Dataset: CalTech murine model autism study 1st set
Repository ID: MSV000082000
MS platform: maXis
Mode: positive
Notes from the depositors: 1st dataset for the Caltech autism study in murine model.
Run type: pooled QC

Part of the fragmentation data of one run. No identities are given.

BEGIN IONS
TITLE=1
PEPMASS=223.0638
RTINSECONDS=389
74.9312 11
98.9695 8
98.9845 13
115.9759 13
127.0765 15
135.0448 13
139.9993 14
152.9881 19
158.0143 13
158.9700 10
159.9685 16
162.1041 14
191.0052 76
195.1234 11
198.0244 9
200.0033 36
203.0629 11
207.0402 15
208.0282 9
209.0271 9
211.0134 22
223.0622 100
END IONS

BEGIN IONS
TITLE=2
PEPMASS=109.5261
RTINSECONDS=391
76.9967 38
77.9997 31
86.0080 36
87.0034 100
87.0464 16
88.0238 36
96.9857 18
97.0099 37
98.0326 43
END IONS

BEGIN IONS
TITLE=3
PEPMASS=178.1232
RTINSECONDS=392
102.0541 6
116.9852 9
118.9465 10
119.0464 23
134.0160 11
137.9142 9
145.0668 9
149.0130 9
158.9286 8
158.9991 11
160.9953 12
178.1201 100
END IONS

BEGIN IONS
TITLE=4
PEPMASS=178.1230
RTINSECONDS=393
115.9803 9
116.9858 10
119.0529 17
131.0049 9
135.0031 11
140.9955 6
142.0152 7
149.0143 10
154.1254 13
154.9466 7
159.0803 12
162.0758 15
168.0955 17
168.1534 4
178.1252 100
END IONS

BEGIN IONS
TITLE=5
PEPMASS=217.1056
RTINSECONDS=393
77.0060 10
98.9745 7
100.9926 10
118.0886 8
131.0019 12
133.9284 15
134.9618 12
134.9924 13
140.0002 19
148.0070 16
149.0513 10
152.9762 11
162.8791 14
176.9886 8
177.1250 12
180.0101 16
215.0590 6
217.1039 100
END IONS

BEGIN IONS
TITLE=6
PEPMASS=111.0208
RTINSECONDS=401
75.0089 45
77.9991 43
87.0051 93
96.0082 43
97.0126 53
99.0100 100
101.0122 55
END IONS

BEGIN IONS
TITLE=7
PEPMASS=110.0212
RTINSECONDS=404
77.9998 16
78.9948 6
87.0044 100
96.0121 16
98.0140 14
99.0166 16
100.0254 19
107.0305 18
107.8730 9
110.0197 18
END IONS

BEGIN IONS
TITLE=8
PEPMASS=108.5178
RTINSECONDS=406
77.0010 18
80.0301 7
87.0046 100
89.0197 17
91.0533 10
99.9510 10
106.0307 9
END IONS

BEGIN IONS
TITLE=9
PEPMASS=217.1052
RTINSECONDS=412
80.9511 9
84.9615 4
132.9709 5
134.9444 5
148.9077 10
151.0699 9
152.9874 10
157.8897 7
158.0158 10
175.0672 9
176.9706 7
177.0180 8
177.0878 3
188.1072 6
194.9292 7
194.9831 9
199.0609 4
217.1046 100
END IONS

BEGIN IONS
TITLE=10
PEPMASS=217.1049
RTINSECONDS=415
98.9725 11
117.0687 7
140.0003 19
143.0106 10
156.0478 11
183.0337 7
189.0885 12
192.9900 8
193.0238 7
194.9848 7
199.0092 7
217.1064 100
END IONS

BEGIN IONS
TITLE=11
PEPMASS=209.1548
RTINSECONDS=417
100.9881 14
131.0017 10
144.0093 14
145.0196 10
149.0600 9
153.0882 10
166.9610 8
168.9858 11
179.1086 14
186.0498 12
189.0146 7
190.9884 9
191.0282 8
193.1267 9
194.1348 11
209.1549 100
END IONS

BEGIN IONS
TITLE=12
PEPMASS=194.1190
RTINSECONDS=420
105.0658 10
116.9883 6
131.0494 11
135.0429 23
138.9707 5
144.0852 8
155.9386 6
157.1265 11
165.0072 9
165.0283 5
194.1175 100
END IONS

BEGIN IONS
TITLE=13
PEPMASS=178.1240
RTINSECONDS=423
90.9813 7
98.9769 10
104.0557 11
115.0309 9
119.0505 54
130.9995 9
158.0236 14
159.0099 10
176.0620 8
178.1221 100
END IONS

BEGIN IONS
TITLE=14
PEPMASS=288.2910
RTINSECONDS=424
89.0769 2
106.0884 11
118.0842 2
133.0666 3
136.9290 2
166.0981 2
187.1469 3
189.1290 1
192.8873 2
203.0946 2
205.0030 2
211.9854 3
224.9615 3
228.9720 3
231.9692 2
241.0363 2
241.0811 1
244.2505 2
245.1187 3
245.2270 2
246.9500 2
246.9957 2
255.9975 5
264.1833 2
268.0357 2
269.2752 3
280.1467 3
288.2912 100
END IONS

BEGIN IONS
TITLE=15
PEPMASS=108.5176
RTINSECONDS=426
76.1000 55
84.0129 100
98.0108 32
END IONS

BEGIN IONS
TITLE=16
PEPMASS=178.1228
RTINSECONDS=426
92.0555 9
98.9800 8
119.0519 15
130.9948 8
159.0043 7
163.9868 12
173.9815 8
178.1252 100
END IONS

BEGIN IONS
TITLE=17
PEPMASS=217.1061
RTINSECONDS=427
133.9223 8
144.1032 11
155.9782 8
157.0184 11
165.0104 15
165.9968 11
168.0950 10
173.9802 7
184.0156 11
185.0813 13
187.9707 10
188.0267 6
193.0197 13
194.9948 13
202.0925 17
217.1072 100
END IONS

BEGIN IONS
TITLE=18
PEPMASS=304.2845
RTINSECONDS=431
95.0827 7
113.0640 27
122.0797 11
130.9999 7
139.1108 11
140.0005 10
157.0108 6
173.9724 12
184.0719 12
192.9048 5
221.0347 5
221.1090 7
222.1178 6
234.9391 7
234.9877 8
235.1429 11
237.9986 13
238.9710 6
243.1081 6
253.1121 14
256.9599 6
257.0260 6
259.1723 6
264.8699 6
264.9077 6
265.7233 8
266.0988 5
269.9965 9
273.0313 4
281.0727 7
282.1443 11
282.9669 7
283.9217 11
284.1274 5
285.1407 4
304.2838 100
END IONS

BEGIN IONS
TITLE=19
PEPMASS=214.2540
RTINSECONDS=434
109.0331 6
110.9484 6
127.0378 7
131.9287 5
132.9680 6
140.9583 6
150.9713 6
166.9994 6
167.0260 3
169.9479 4
173.9647 11
183.0673 7
191.9803 7
207.0342 5
214.2543 100
END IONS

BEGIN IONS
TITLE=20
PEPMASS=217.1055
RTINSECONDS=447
76.9402 6
116.9724 6
131.9703 5
133.9297 6
133.9676 7
135.9220 9
137.0368 10
156.9781 7
158.0127 6
159.0109 4
159.0760 4
163.0163 8
168.9784 7
173.9990 9
174.9866 8
176.0228 7
176.0821 8
177.0094 6
193.9991 6
204.9284 8
205.0573 6
212.9876 8
217.1046 100
END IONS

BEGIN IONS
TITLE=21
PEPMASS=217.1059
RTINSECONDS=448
133.9289 7
135.9586 6
146.0994 6
152.9002 7
155.9642 7
156.9789 5
157.0528 8
158.0138 5
159.9899 8
174.9627 6
176.1447 9
177.0195 6
193.0052 5
195.0192 3
200.0790 8
204.1193 5
217.1056 100
END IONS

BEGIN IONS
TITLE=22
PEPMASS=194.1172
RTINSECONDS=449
80.9484 4
87.0441 7
95.0502 9
98.9866 6
107.0513 5
113.9448 8
117.9941 6
121.0261 9
122.9882 7
123.0806 6
124.8623 8
125.0702 5
126.0594 5
128.9967 5
135.0410 10
136.0897 9
149.0161 7
152.9805 5
157.0767 6
167.0696 11
167.9964 9
170.0216 3
171.0050 8
171.0367 6
171.9616 7
171.9885 7
172.9848 4
194.1195 100
END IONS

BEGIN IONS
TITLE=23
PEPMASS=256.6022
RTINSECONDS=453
107.0870 25
115.9815 11
131.9565 9
135.0809 100
136.0841 14
155.1161 10
156.0420 12
158.9736 10
161.1336 10
162.9064 10
169.0527 21
172.0281 11
173.9584 9
177.0450 26
177.0948 13
192.9245 9
199.0668 41
201.0129 12
203.0230 10
205.0676 11
208.0320 10
208.0731 13
214.9855 10
227.0927 13
231.9048 12
235.0669 9
236.0874 22
236.2358 10
237.0968 9
241.2218 11
244.0721 15
245.0845 20
246.0069 15
246.0613 10
251.0332 14
254.1038 11
END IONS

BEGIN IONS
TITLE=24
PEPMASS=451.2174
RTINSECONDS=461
76.0228 9
81.0345 6
130.0546 7
141.0533 4
142.0265 100
143.0137 4
162.0216 7
166.9994 4
174.9936 4
179.0486 26
180.0472 6
197.0798 5
206.0916 4
233.0530 4
282.2754 9
289.1436 6
291.0681 7
306.0359 4
308.0369 7
308.0920 54
309.0883 4
313.2734 28
314.2787 9
322.1623 5
338.1081 4
358.9366 4
367.2925 9
371.7040 9
399.2591 5
404.6911 4
435.2623 4
435.3092 20
436.3100 11
442.2139 33
442.7182 17
443.2045 6
END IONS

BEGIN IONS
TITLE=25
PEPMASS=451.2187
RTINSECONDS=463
76.0165 8
142.0277 100
144.0128 15
145.0604 16
157.1048 12
162.0218 15
177.0263 9
179.0268 8
179.0482 27
180.0498 13
186.0810 8
192.9619 11
197.0820 17
203.1623 12
209.0931 12
217.0142 9
233.0585 19
262.0652 9
283.2881 10
298.9816 10
300.3142 8
308.0890 57
313.2684 22
317.0230 8
328.8838 10
367.1905 10
367.2888 10
371.7044 22
381.2229 13
403.7552 9
407.6953 8
408.2017 9
429.0526 8
435.3136 17
436.3148 9
442.2166 67
END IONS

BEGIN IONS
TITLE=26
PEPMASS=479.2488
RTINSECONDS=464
79.0553 6
84.0454 6
142.0232 6
142.0407 7
142.9480 6
147.0671 6
175.1132 6
179.0514 21
184.0748 100
185.0761 14
185.1034 6
199.0540 7
205.0284 6
207.8944 8
221.1071 7
233.0538 9
245.0567 10
308.0939 24
310.0978 13
361.2563 6
367.9482 6
398.2782 8
404.7086 6
408.7489 6
415.7218 6
420.8250 6
427.0024 7
436.5332 7
442.2254 7
468.1900 7
470.2495 46
470.7317 14
471.2065 7
471.2447 8
476.2903 6
479.2419 8
END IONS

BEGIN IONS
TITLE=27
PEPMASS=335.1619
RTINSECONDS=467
119.0849 17
135.0077 41
145.0180 15
150.0644 21
164.8681 19
165.1185 15
165.9474 29
170.9024 27
205.0346 27
215.1026 19
216.8208 21
217.0248 26
217.0976 18
220.1711 15
227.1941 20
234.0648 37
241.8567 22
244.1176 14
269.1068 18
270.1385 29
271.1504 19
273.9215 13
277.1407 17
283.0129 27
292.8353 11
292.8831 20
294.8535 27
299.2463 24
308.1221 27
310.0925 22
313.1981 30
331.1140 12
333.2043 22
333.2789 15
335.1607 100
END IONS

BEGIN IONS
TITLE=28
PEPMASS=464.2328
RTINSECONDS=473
79.0531 7
81.0352 15
84.0476 8
97.1009 7
124.9970 13
130.0518 13
136.9315 13
142.0278 29
162.0230 22
162.9224 8
177.0343 14
179.0483 14
184.0751 40
185.0753 10
203.0387 8
224.9411 7
229.0696 8
232.0675 9
240.0985 16
308.0899 44
314.6673 8
343.9136 8
348.7138 8
390.7181 13
391.7192 23
399.7280 17
400.7146 8
406.9773 7
414.3445 8
423.8668 8
455.2114 16
456.7239 9
461.3286 13
462.2264 7
462.3290 8
464.2392 100
END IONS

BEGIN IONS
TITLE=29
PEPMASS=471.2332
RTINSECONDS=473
81.0329 24
117.0683 9
137.0954 12
142.0307 38
144.0109 12
151.0365 10
162.0228 12
179.0495 11
180.9531 10
182.8929 11
184.0766 21
187.1103 10
210.9332 12
227.9911 10
248.0727 10
290.0886 12
291.0694 14
307.0990 10
307.8883 14
308.0905 100
311.2591 10
313.2701 14
353.0112 10
360.2108 11
382.2279 11
391.7180 63
392.1788 13
392.2243 17
393.2233 10
395.9651 11
400.7269 20
438.4248 13
462.2309 48
462.7254 26
463.7221 13
464.7737 12
END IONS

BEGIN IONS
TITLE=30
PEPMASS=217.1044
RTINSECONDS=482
80.9480 5
98.9766 14
111.1206 5
131.0661 5
133.9302 3
143.0154 6
150.9748 9
151.9413 5
151.9568 4
156.9753 8
159.0065 10
165.0256 13
165.0865 7
166.9845 6
168.9729 6
174.9062 6
174.9539 4
174.9803 7
176.1535 4
193.9162 8
210.9193 9
217.1053 100
END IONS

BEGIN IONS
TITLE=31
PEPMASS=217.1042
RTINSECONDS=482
107.9291 4
114.9772 9
115.9573 7
127.1113 7
131.9749 7
133.9257 6
142.8884 6
143.9898 9
152.9406 5
171.0102 11
171.9519 5
174.9412 9
174.9901 7
176.9536 12
177.0005 8
188.0692 8
193.0108 9
195.1086 7
211.8546 5
217.1043 100
END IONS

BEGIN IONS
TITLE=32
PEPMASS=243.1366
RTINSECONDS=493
97.1068 14
98.9791 13
107.0464 9
127.0452 9
128.9613 9
155.1792 9
177.9868 14
192.8746 8
201.0194 13
203.0698 15
203.9887 7
210.9928 18
213.1601 10
243.1349 100
END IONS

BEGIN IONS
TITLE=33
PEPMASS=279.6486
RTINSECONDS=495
78.0456 26
79.0560 34
80.9477 34
95.0844 48
112.9902 75
118.9191 100
133.0612 83
156.8879 31
163.0130 27
165.0308 40
166.0621 35
173.9270 31
178.0769 35
184.0725 54
185.0804 36
186.0086 30
188.9239 41
192.9544 38
198.8979 43
210.9669 96
213.2028 41
215.9263 35
227.9650 30
231.9419 29
233.9135 26
235.9306 34
237.0428 26
240.1017 81
245.2273 30
END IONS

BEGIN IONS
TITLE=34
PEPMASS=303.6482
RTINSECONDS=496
104.1072 31
112.9932 36
118.9199 42
132.9267 26
136.9292 28
137.9355 30
163.1161 20
170.0431 37
180.9267 35
180.9568 34
184.0697 33
186.8051 22
189.0643 27
192.9595 28
193.0036 27
204.1095 34
210.9645 20
212.2393 100
213.2378 33
220.9061 27
238.1602 19
241.0858 41
241.9646 43
261.9648 24
267.1297 24
274.1132 50
284.2864 22
285.0143 23
291.1671 37
296.0609 22
END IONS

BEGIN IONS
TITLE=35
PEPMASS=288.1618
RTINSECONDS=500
118.9212 24
121.0281 13
154.1715 15
172.9552 14
180.9623 12
184.0742 87
199.9363 15
203.8829 11
224.1071 15
238.9328 11
240.1013 79
241.1043 13
246.7932 16
247.1309 12
248.9345 13
249.9568 18
251.0140 11
251.1332 15
252.0618 15
263.0139 12
267.8817 15
268.1519 58
269.1860 15
270.2490 17
274.3301 16
277.0189 11
277.1548 100
278.1570 15
279.1298 17
279.1570 17
286.1622 52
END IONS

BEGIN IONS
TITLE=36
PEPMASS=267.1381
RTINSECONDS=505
88.0387 22
118.9215 58
136.9334 83
140.9251 12
152.9968 13
154.9401 100
158.0994 16
172.9555 30
174.9485 30
186.8817 10
192.9584 53
200.0136 12
203.1415 16
210.9666 32
221.1570 14
225.9747 12
226.9417 16
245.9278 12
246.9696 9
247.0745 9
251.1133 12
256.1346 15
259.9752 20
265.1364 46
267.1415 15
END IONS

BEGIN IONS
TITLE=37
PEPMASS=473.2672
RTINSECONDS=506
111.0772 3
118.9214 8
129.0535 3
136.9298 11
146.0011 5
154.9427 4
176.9938 4
179.0505 7
184.0714 4
192.9561 7
195.0007 7
210.9684 3
216.8999 4
251.7790 3
290.9285 5
308.9378 6
313.2725 34
314.2690 7
393.1698 5
415.2213 18
416.2397 3
431.1787 6
433.2313 100
434.2373 11
442.7362 14
443.2510 5
449.1998 18
450.2007 3
451.7417 5
458.2510 3
467.1997 3
473.2642 52
END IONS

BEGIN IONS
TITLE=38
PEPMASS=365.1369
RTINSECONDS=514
96.0910 6
120.0830 4
136.9378 3
142.0265 5
163.0660 6
171.0307 6
180.0985 4
180.8942 4
184.0739 9
204.9286 5
213.0044 4
224.9335 5
243.1012 3
244.1230 4
258.0411 6
278.9635 2
302.1595 4
304.1537 4
306.9494 6
313.0874 4
313.2339 3
317.9768 4
324.0305 2
325.9910 2
332.7203 8
348.9397 4
363.1819 3
363.2067 8
363.2798 6
363.3084 3
365.1370 100
END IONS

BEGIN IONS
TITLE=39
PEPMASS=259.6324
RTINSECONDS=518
118.9110 30
122.8412 18
133.0635 22
136.9058 20
136.9292 31
138.9249 16
154.9406 19
164.0253 12
172.9535 22
174.9818 18
178.0435 20
184.0717 16
188.0497 16
190.9645 18
192.9589 70
194.9789 28
210.9255 20
210.9714 100
215.9882 16
217.0983 25
228.9762 30
229.1471 13
235.8805 19
240.1207 32
252.9156 11
258.1010 12
END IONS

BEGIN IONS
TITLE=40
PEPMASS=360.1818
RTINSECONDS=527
105.0344 12
163.0762 100
164.0783 11
202.9872 3
END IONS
